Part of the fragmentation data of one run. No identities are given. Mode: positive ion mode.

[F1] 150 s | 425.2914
169.1372 803
181.1400 164
183.1512 859
197.1309 514
211.1498 999
215.1491 129
241.1609 158
249.9902 140
310.2162 272
312.2065 193

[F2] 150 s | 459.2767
70.0668 62
169.1381 355
197.1338 278
201.1205 53
240.0958 55
245.1376 52
263.1419 999
264.1404 100
360.1954 633
361.2021 115

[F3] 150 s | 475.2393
104.0517 114
116.0697 58
154.0512 63
171.0782 232
172.0775 54
217.1349 71
219.0787 176
229.1581 999
230.1630 52
367.1745 57

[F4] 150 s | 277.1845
70.0673 525
86.0982 674
125.0729 279
167.0859 589
183.1525 932
184.1131 343
195.0815 340
196.0676 210
212.1079 999
229.1588 328

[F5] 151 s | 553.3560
183.1524 147
184.1126 104
211.1468 176
212.1062 293
229.1577 999
309.1482 157
325.1897 203
326.1812 92
343.1982 114
440.2518 161

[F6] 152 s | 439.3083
70.0672 155
86.0983 158
126.0587 57
183.1515 467
195.1154 78
211.1465 458
229.1574 999
230.1605 114
326.2111 820
327.2141 125

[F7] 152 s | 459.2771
167.1221 38
169.1363 325
170.1412 47
195.1153 49
197.1325 122
263.1423 999
264.1446 217
360.1919 727
361.1992 134
362.1919 40

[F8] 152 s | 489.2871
120.0846 188
183.1472 162
217.1367 246
229.1554 175
233.1310 259
245.1352 999
246.1441 302
261.1334 330
262.1356 205
263.1397 380

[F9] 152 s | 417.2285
70.0681 366
116.0752 139
120.0827 168
127.0892 804
130.0641 88
155.0834 999
156.0914 101
175.1175 99
217.1376 184
274.1259 128

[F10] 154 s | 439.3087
70.0674 116
86.0977 121
98.0628 57
126.0593 85
183.1519 415
211.1468 374
229.1573 999
230.1593 88
326.2099 859
327.2114 99

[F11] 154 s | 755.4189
86.0983 90
167.0845 130
184.1099 128
203.0648 96
212.1050 774
229.1566 999
309.1497 120
343.1997 77
440.2526 599
441.2544 162

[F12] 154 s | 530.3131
127.0937 100
155.0836 234
217.1317 96
229.1568 999
245.1376 117
284.0998 92
285.1105 93
286.1779 65
383.2310 99
408.7167 64

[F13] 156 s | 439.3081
70.0668 73
86.0985 104
116.0720 76
183.1527 780
184.1546 76
211.1476 782
229.1579 999
230.1595 75
326.2111 742
327.2137 83

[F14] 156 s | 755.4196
167.0841 69
184.1107 103
212.1062 610
229.1584 999
230.1607 98
309.1487 75
316.1537 97
413.2028 67
440.2536 703
441.2538 106

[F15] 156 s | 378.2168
70.0682 353
86.0978 518
157.0634 332
167.0843 857
175.0747 385
184.1091 435
201.1275 419
203.0709 419
212.1086 460
229.1582 999

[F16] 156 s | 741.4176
155.0858 247
217.1395 151
230.1171 999
245.1340 154
302.1528 165
337.2242 445
365.2194 323
484.2937 313
512.2903 578
513.2908 159

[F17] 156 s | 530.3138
70.0688 89
155.0851 274
183.1523 106
217.1360 136
229.1556 999
252.1386 98
284.1436 111
286.1793 142
302.1532 147
384.2443 100

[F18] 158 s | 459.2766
70.0683 88
72.0838 67
98.0635 64
126.0572 79
169.1367 254
197.1298 103
263.1414 999
264.1461 118
360.1956 685
361.1992 143

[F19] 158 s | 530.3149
70.0657 113
127.0919 184
155.0834 311
183.1524 122
217.1367 193
229.1559 999
230.1592 201
284.1448 90
286.1808 196
383.2318 220

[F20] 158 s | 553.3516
70.0688 73
155.1181 69
183.1482 62
185.0905 61
200.1424 64
229.1567 999
230.1640 129
266.1602 114
326.2091 900
327.2108 117

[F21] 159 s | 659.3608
141.1073 99
169.1001 203
183.1492 97
227.1025 478
245.1248 202
247.1357 96
298.1524 97
316.1638 172
344.1831 999
345.1843 202

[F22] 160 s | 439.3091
70.0671 71
86.0984 106
116.0733 92
183.1528 961
184.1545 73
211.1475 999
212.1502 81
229.1575 178
324.2315 51
326.2106 96

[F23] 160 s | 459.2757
70.0676 162
98.0633 115
126.0558 83
169.1360 374
195.1111 94
197.1285 209
263.1420 999
360.1909 800
361.1920 148
364.2170 164

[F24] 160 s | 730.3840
147.1160 66
217.1361 266
226.1571 132
243.0834 37
244.1690 999
245.1674 103
340.1376 165
341.1338 37
459.2048 47
488.2881 106

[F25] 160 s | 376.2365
70.0646 191
86.0988 79
116.0424 79
120.0863 435
121.0831 108
139.0835 79
217.1346 91
229.1571 999
230.1587 224
333.1915 77

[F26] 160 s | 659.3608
141.1049 242
169.0996 232
199.1088 368
227.1059 390
229.1294 129
245.1307 193
316.1659 166
344.1847 999
345.1849 253
346.1930 117

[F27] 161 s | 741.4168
183.1500 226
211.1409 254
217.1343 267
230.1146 999
269.1613 267
337.2270 669
365.2190 420
484.2887 550
512.2880 649
513.2847 221

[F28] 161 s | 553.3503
201.1307 134
226.1301 128
228.1378 111
229.1557 979
230.1623 158
244.1329 93
245.1167 141
282.1003 76
326.2094 999
439.1963 165

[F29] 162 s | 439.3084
70.0671 75
86.0974 107
116.0741 85
183.1526 924
184.1552 99
211.1475 999
212.1508 105
229.1593 158
324.2305 52
326.2115 99

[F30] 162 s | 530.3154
120.0842 64
127.0919 92
155.0852 261
217.1371 155
229.1590 999
230.1602 142
245.1322 93
286.1776 205
383.2303 263
384.2354 75

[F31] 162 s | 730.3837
147.1181 118
167.0806 61
209.1422 58
215.0831 70
217.1372 292
226.1555 122
244.1695 999
245.1712 95
340.1381 150
488.2804 73

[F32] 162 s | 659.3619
141.1048 138
169.0998 336
199.1126 121
227.1065 384
229.1259 111
245.1292 108
247.1317 116
344.1855 999
345.1841 195
491.2507 134

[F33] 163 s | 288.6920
83.0594 150
86.0970 133
110.0744 999
116.0741 117
143.1036 153
174.1322 120
178.1375 508
179.1384 215
223.1570 358
252.1618 137

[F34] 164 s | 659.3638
141.1048 158
169.0997 255
199.1108 159
227.1059 276
229.1217 126
245.1284 68
316.1684 84
344.1848 999
345.1866 137
491.2489 102

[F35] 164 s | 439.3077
70.0666 70
86.0995 163
98.0604 65
116.0738 68
183.1517 999
184.1563 87
211.1463 978
212.1513 104
229.1555 311
326.2112 254

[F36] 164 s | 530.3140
127.0911 107
155.0852 309
217.1405 85
229.1571 999
230.1592 166
245.1325 104
284.1384 99
286.1784 141
302.1533 81
383.2361 114

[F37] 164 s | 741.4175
155.0843 403
183.1517 305
217.1351 366
230.1176 999
240.1722 344
337.2244 416
365.2195 396
484.2916 653
512.2846 854
513.2937 182

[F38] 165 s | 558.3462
98.0628 44
167.1202 80
171.1534 54
195.1140 49
199.1449 38
229.1621 39
263.1428 999
264.1455 104
360.1921 823
361.1982 141

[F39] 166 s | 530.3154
70.0681 73
120.0864 122
127.0890 187
155.0847 235
217.1360 163
229.1579 999
230.1632 112
274.1605 67
286.1819 107
383.2318 149

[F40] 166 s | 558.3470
126.0576 45
171.1473 103
199.1452 86
201.1272 62
263.1418 932
264.1463 93
265.0860 44
326.2124 44
360.1936 999
361.1974 212

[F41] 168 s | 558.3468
98.0678 88
171.1485 140
199.1495 77
214.1397 58
263.1431 999
264.1467 117
349.6665 64
360.1948 837
361.1994 231
416.4944 75

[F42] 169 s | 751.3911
136.0780 484
169.1325 642
197.1333 440
233.1300 524
261.1280 385
263.1423 726
326.1773 816
360.1909 431
392.1843 397
489.2389 999

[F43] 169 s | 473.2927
148.0790 96
183.1502 72
189.1268 70
215.1404 151
217.1394 393
218.1427 105
221.0500 79
229.1576 999
245.1324 125
297.1593 72

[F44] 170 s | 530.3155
120.0852 53
127.0891 221
155.0835 273
183.1507 45
217.1377 121
229.1571 999
230.1593 99
284.1454 81
286.1762 81
383.2284 103

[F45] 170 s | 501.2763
136.0762 161
155.0805 234
183.1488 215
213.0943 273
217.1385 238
229.1038 215
230.1170 999
252.1370 150
261.1227 326
337.2290 310

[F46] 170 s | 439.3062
98.0601 98
183.1525 271
195.1116 108
211.1450 247
229.1561 999
230.1559 133
279.1107 64
326.2080 896
327.2057 250
392.2224 67

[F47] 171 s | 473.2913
70.0688 126
183.1465 103
211.1472 118
217.1381 470
218.1318 116
223.1495 98
229.1596 999
232.0728 98
237.1591 96
271.1394 118

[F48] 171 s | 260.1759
159.0723 999
162.0546 110
172.0799 179
174.0480 149
175.0645 468
176.0659 143
186.0947 146
188.0730 133
242.1221 129
258.1555 136

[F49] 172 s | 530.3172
70.0665 48
127.0905 149
155.0840 266
183.1532 36
229.1589 999
230.1608 76
284.1435 52
302.1545 39

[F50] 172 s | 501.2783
70.0666 176
136.0779 169
155.0855 213
183.1508 286
213.0887 350
230.1166 999
233.1286 244
240.1719 149
245.1320 167
337.2252 216

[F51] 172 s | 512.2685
70.0670 196
120.0825 161
136.0793 559
137.0757 168
183.1481 206
217.1378 999
229.1570 203
359.2110 175
500.2484 158
502.2574 206

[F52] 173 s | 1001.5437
155.0848 172
183.1516 195
230.1183 629
233.1301 229
252.1417 165
261.1302 339
337.2256 999
365.2173 794
594.3207 767
595.3313 231

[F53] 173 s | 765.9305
127.0874 133
155.0819 234
229.1550 999
230.1249 126
302.1514 168
337.2246 129
365.2159 126
376.2233 106
530.2936 111
594.3283 79

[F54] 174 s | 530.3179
70.0665 38
120.0843 39
127.0903 177
155.0843 303
229.1587 999
230.1600 85
284.1414 71

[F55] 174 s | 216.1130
154.0718 124
159.0740 224
170.0656 122
171.0717 129
172.0786 238
183.0679 678
184.0744 365
186.0601 182
198.0956 999
199.0942 195

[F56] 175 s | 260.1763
130.0704 228
146.0694 501
147.0713 344
158.0690 239
159.0693 543
172.0828 180
175.0659 999
176.0752 131
184.0712 135
202.0927 168

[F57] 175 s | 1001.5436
155.0834 237
183.1514 311
217.1391 235
230.1153 469
233.1278 239
252.1368 479
262.1288 223
337.2238 999
365.2228 553
594.3223 695

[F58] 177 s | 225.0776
130.0423 37
152.0578 62
153.0531 50
179.0640 999
180.0683 134
197.0764 57
207.0578 366
207.1466 52
208.0853 33

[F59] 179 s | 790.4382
136.0769 145
229.1597 601
233.1332 175
261.1244 192
286.1782 109
383.2294 999
384.2382 113
390.1810 82
530.3011 129
562.2810 79

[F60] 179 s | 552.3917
70.0654 101
86.1013 107
155.0862 98
183.1529 132
211.1477 438
227.1235 135
229.1551 999
230.1140 157
324.2327 253
329.6868 95

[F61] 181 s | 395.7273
70.0646 330
120.0847 320
136.0781 444
155.0828 285
217.1364 999
229.1506 220
233.1297 257
245.1353 530
261.1245 444
273.1263 199

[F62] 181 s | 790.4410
155.0856 109
229.1588 531
233.1346 149
245.1337 94
261.1251 224
286.1786 207
383.2303 999
384.2332 122
408.1970 115
530.3007 194

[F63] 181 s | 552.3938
110.0788 44
183.1537 334
211.1458 344
229.1592 999
230.1565 70
244.1317 58
306.2223 56
322.1869 51
324.2376 147
364.1394 49

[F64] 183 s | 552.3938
183.1537 273
184.1507 44
211.1464 553
212.1474 62
229.1572 999
230.1588 109
306.2215 115
324.2243 59
421.2795 31

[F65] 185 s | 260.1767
133.0538 115
146.0619 190
147.0708 210
158.0591 141
159.0740 329
160.0704 97
172.0831 122
175.0655 999
176.0670 192
188.0749 124

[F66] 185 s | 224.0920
92.0530 45
120.0495 44
152.0524 127
171.0568 116
179.0618 999
180.0665 158
181.0794 117
197.0769 123
207.0590 553
208.0566 155

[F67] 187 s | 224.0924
152.0508 52
153.0483 39
170.0671 41
171.0551 51
179.0631 999
180.0654 190
181.0785 107
197.0757 41
207.0576 429
208.0621 69

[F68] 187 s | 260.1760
146.0650 209
158.0609 181
159.0727 589
162.0523 124
172.0844 154
175.0667 999
176.0693 140
186.0914 287
188.0749 236
242.1514 183

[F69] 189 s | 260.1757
146.0628 99
147.0695 91
148.0712 87
159.0698 521
160.0733 91
175.0642 999
176.0694 209
186.0875 101
188.0711 183
242.1561 88

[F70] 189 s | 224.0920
120.0446 49
152.0510 166
170.0598 60
171.0587 48
179.0617 999
180.0615 78
181.0763 65
197.0758 45
207.0573 532
208.0622 66

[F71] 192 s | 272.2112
159.0737 999
160.0804 237
162.0524 204
173.0866 223
175.0667 315
184.0776 355
185.0854 519
186.1060 177
237.0999 184
270.1880 703

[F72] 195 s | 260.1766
133.0542 105
146.0632 129
147.0679 280
159.0705 458
162.0593 142
172.0772 113
175.0638 999
176.0681 137
186.0918 132
188.0727 144

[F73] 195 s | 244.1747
154.0639 326
158.0609 608
159.0690 999
162.0603 348
169.0805 337
171.0754 326
172.0784 945
175.0556 337
186.0799 369
216.1028 424

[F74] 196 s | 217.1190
131.0727 72
144.0350 51
158.0628 67
159.0699 999
160.0753 42
172.0784 297
173.0783 45
200.0796 67

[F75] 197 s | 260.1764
146.0640 128
147.0722 195
159.0714 470
160.0756 92
162.0578 188
172.0809 103
175.0646 999
176.0705 148
186.0917 119
188.0703 202

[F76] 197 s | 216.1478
104.0646 72
123.0097 90
130.0713 121
146.0616 90
158.0610 191
159.0694 999
160.0736 101
172.0816 157
173.0861 49

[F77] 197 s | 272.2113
117.0606 461
146.0616 261
159.0701 999
172.0817 561
173.0970 254
175.0667 338
184.0772 723
185.0867 599
186.0865 277
270.1830 799

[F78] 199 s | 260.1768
146.0644 195
147.0679 100
158.0619 104
159.0692 250
160.0740 80
172.0776 169
175.0652 999
176.0691 120
186.0898 130
188.0705 223

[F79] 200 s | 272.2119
144.0425 183
159.0683 755
162.0522 162
172.0792 898
175.0631 304
184.0773 999
185.0836 461
186.0797 319
188.0727 188
270.1913 608

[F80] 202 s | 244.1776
158.0608 343
159.0714 999
170.0597 283
172.0762 979
175.0679 565
184.0752 767
198.0832 293
210.0960 666
215.0796 323
242.1686 605

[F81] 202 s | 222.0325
149.0266 49
150.0398 49
152.0482 67
153.0498 56
177.0285 103
179.0628 999
180.0498 54
197.0773 48
204.0116 64
207.0603 280

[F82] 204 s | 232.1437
147.0673 204
158.0596 166
159.0702 999
162.0587 134
172.0744 250
173.0767 118
175.0679 338
176.0717 77
184.0855 91
186.0918 343

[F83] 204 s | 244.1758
146.0538 80
154.0797 47
159.0723 442
172.0790 207
183.0705 73
184.0769 66
185.0741 69
196.0790 47
242.1529 133
244.1731 999

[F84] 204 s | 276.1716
146.0615 117
147.0692 92
159.0668 108
175.0642 526
186.0602 165
188.0693 111
198.0923 214
258.1529 999
259.1553 111
274.1814 243

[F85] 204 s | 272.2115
146.0615 113
159.0717 999
160.0786 173
172.0802 423
184.0734 363
185.0916 493
186.0973 147
211.2487 130
256.1445 123
270.1894 636

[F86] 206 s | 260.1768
130.0703 94
146.0628 257
147.0695 143
159.0709 570
162.0583 158
172.0790 117
175.0655 999
176.0710 222
186.0905 150
188.0779 210

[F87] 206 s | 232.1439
147.0727 94
158.0600 98
159.0701 999
162.0582 73
172.0784 381
173.0859 91
175.0679 169
176.0721 79
186.0953 250
187.0903 68

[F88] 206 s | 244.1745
158.0660 89
159.0698 345
160.0738 114
162.0571 73
172.0830 183
173.0869 84
175.0655 67
186.0894 136
212.1023 84
244.1736 999

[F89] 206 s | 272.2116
146.0619 166
159.0695 788
162.0609 189
170.8675 176
172.0774 738
184.0813 590
185.0827 590
186.0896 243
255.0547 193
270.1902 999

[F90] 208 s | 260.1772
146.0644 83
147.0707 177
159.0707 348
160.0721 63
162.0584 93
175.0646 999
176.0684 93
186.0887 91
188.0723 176
258.1868 60

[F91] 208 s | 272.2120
130.0688 129
159.0709 967
160.0760 132
167.0766 132
172.0794 328
173.0825 151
184.0796 428
185.0863 328
186.0868 258
270.1836 999

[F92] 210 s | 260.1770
146.0601 135
147.0704 149
159.0705 335
162.0563 97
172.0799 124
175.0671 999
176.0732 77
186.0913 116
188.0733 171
189.0796 64

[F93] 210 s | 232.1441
92.0654 60
130.0641 66
146.0643 188
147.0712 272
148.0791 75
159.0724 163
175.0632 999
176.0681 180
188.0764 156
204.1030 62

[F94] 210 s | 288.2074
143.1034 152
159.0686 633
172.0769 169
184.0809 412
185.0914 172
188.0707 419
198.0976 162
227.1278 149
270.1869 999
286.1779 451

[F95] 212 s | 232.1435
146.0647 224
147.0726 130
159.0585 108
172.0692 79
174.0648 91
175.0663 999
176.0681 96
187.0552 79
188.0736 116
230.1560 423

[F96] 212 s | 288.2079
159.0693 602
162.0634 256
172.0748 277
175.0641 377
184.0816 377
186.0919 481
198.0938 889
199.0919 288
270.1878 466
286.1826 999

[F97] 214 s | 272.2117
146.0615 113
158.0673 188
159.0725 999
172.0807 409
173.0884 247
175.0666 118
184.0775 705
185.0863 353
186.0905 184
270.1866 985

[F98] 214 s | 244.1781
147.0694 117
159.0718 999
160.0725 233
168.1287 114
172.0831 302
175.0623 105
184.0763 433
185.0838 224
186.0961 236
242.1574 264

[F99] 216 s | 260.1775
146.0621 96
147.0709 198
158.0626 114
159.0700 406
162.0595 81
172.0775 155
175.0659 999
176.0692 152
186.0909 107
188.0709 167

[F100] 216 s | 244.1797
158.0634 78
159.0713 999
160.0733 84
172.0792 292
173.0844 193
184.0761 63
185.0894 101
188.0672 90
198.0920 71
242.1523 191

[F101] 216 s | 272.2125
159.0702 999
168.0825 174
172.0806 383
173.0825 192
175.0695 136
184.0790 562
185.0872 260
186.0935 141
188.0759 131
270.1882 620

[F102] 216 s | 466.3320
158.0820 292
171.1252 199
209.1355 310
225.1671 222
241.1937 205
243.1737 190
319.2436 269
337.2580 529
338.2610 187
412.2852 999

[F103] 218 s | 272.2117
159.0692 999
160.0749 121
172.0785 447
173.0835 188
175.0637 178
184.0779 807
185.0848 254
186.0951 223
198.0908 181
270.1909 908

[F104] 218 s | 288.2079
159.0719 840
160.0749 280
162.0549 416
172.0808 840
175.0674 621
184.0792 299
185.0883 307
198.0930 390
270.1920 973
286.1822 999

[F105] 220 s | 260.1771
146.0601 116
147.0685 148
159.0700 396
162.0575 141
172.0787 117
175.0652 999
176.0705 128
186.0910 168
188.0728 205
258.1598 74

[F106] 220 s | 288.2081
159.0704 999
172.0754 337
175.0661 928
176.0707 227
184.0790 446
186.0809 312
198.0968 319
270.1884 917
272.1671 232
286.1781 616

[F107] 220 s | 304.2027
172.0776 139
175.0838 220
176.0720 257
188.0712 179
203.0419 139
219.9931 249
261.0293 159
284.1625 179
286.1843 999
302.1752 253

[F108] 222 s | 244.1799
131.0667 80
158.0672 71
159.0703 999
160.0732 181
162.0529 101
172.0779 365
184.0808 263
185.0891 155
186.0936 148
242.1516 159

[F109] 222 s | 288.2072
158.0631 395
159.0706 999
172.0763 496
175.0661 235
184.0785 325
185.0829 217
186.0921 292
198.0967 338
270.1902 622
286.1838 556

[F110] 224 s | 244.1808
146.0648 59
158.0653 66
159.0714 999
160.0751 107
172.0785 343
173.0860 71
184.0770 187
185.0870 96
186.0910 60
242.1529 67

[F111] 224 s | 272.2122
159.0706 999
160.0774 131
168.0854 175
172.0801 541
173.0813 151
175.0700 98
184.0800 718
185.0859 375
198.0944 109
270.1886 931

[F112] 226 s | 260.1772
146.0646 89
147.0700 155
158.0639 139
159.0698 884
162.0585 258
172.0780 367
175.0648 999
176.0701 152
186.0938 390
188.0722 148

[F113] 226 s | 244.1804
130.0641 110
159.0693 999
160.0704 235
172.0770 347
173.0829 108
175.0650 73
184.0766 224
185.0849 254
186.0908 99
242.1543 125

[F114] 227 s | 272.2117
159.0704 999
160.0767 224
168.0836 113
172.0773 480
173.0814 159
184.0781 624
185.0832 474
186.0914 227
199.1005 111
270.1885 753

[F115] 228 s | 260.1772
146.0624 145
147.0695 118
158.0626 140
159.0710 999
160.0721 137
162.0575 253
172.0779 247
175.0663 791
186.0929 255
188.0728 103

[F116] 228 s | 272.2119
159.0715 763
160.0752 148
168.0845 126
172.0794 318
175.0639 112
184.0779 507
185.0850 317
186.0914 201
198.0940 62
270.1888 999

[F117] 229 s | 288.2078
158.0617 65
159.0711 509
160.0758 97
172.0764 208
175.0641 95
184.0784 61
198.0942 171
270.1877 999
271.1939 247
286.1837 282

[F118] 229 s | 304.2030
146.0622 197
159.0719 290
175.0668 303
176.0696 165
183.0667 125
189.0807 165
198.0925 175
286.1810 999
287.1890 141
302.1794 149

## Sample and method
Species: Pseudomonas aeruginosa
Acquired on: microTOF LC
Run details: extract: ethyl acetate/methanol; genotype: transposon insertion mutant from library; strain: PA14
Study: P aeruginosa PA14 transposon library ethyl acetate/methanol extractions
